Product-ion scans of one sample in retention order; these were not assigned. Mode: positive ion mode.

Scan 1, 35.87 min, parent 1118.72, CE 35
921.49[100%]
1032.57[70%]
446.25[61%]
517.03[48%]
794.43[47%]
756.79[13%]

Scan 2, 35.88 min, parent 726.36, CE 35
613.48[100%]
627.54[63%]
609.29[50%]
707.71[48%]
596.51[47%]
608.29[21%]
628.40[20%]
614.55[20%]
708.55[19%]
612.51[17%]

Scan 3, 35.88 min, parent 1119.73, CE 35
811.12[100%]
481.96[64%]
841.81[62%]
863.35[43%]
1090.86[39%]
966.36[38%]
959.67[33%]
638.39[33%]
786.28[31%]
1008.47[31%]

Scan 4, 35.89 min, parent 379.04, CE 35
310.98[100%]
309.99[33%]

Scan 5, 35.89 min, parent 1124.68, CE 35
1066.62[100%]
1065.66[61%]
1106.69[24%]
1105.79[19%]
995.66[6%]
994.59[5%]
1038.61[5%]
1096.72[3%]
1037.58[3%]
864.63[3%]

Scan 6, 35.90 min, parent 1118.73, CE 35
809.39[100%]
795.46[39%]
987.70[19%]
920.54[13%]

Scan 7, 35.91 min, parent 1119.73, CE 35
1047.44[100%]
876.56[56%]
1101.26[55%]
708.32[31%]
507.52[25%]
390.19[19%]
939.21[18%]
615.26[7%]

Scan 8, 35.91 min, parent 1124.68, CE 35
1066.65[100%]
1065.64[92%]
1106.63[27%]
1105.67[20%]
995.62[7%]
994.57[7%]
1096.69[5%]
1038.65[5%]
1037.65[3%]
1095.62[3%]

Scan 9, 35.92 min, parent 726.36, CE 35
613.33[100%]
627.32[66%]
707.74[41%]
596.45[31%]
609.34[20%]
700.27[14%]
628.85[10%]
667.79[10%]
708.52[9%]
685.44[9%]

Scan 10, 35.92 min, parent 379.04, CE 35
310.99[100%]
310.04[42%]

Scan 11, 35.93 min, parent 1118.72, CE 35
956.68[100%]
1029.38[79%]
971.49[69%]
850.50[51%]
808.95[45%]
680.18[26%]
1092.09[18%]

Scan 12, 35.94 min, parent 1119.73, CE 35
387.35[100%]
1090.32[93%]
813.47[77%]
720.45[74%]
936.51[62%]
507.91[52%]
485.29[47%]
876.73[42%]
1047.72[38%]
877.54[31%]

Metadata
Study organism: Brassica oleracea var. capitata
MS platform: LTQ-FT (Thermo Fisher Scientific)
Sample: treatment: 6t compost; cultivar: YR Seisyun; tissue: leaf; organism: Brassica oleracea var. capitata
Study: Effect of compost for cabbage metabolites
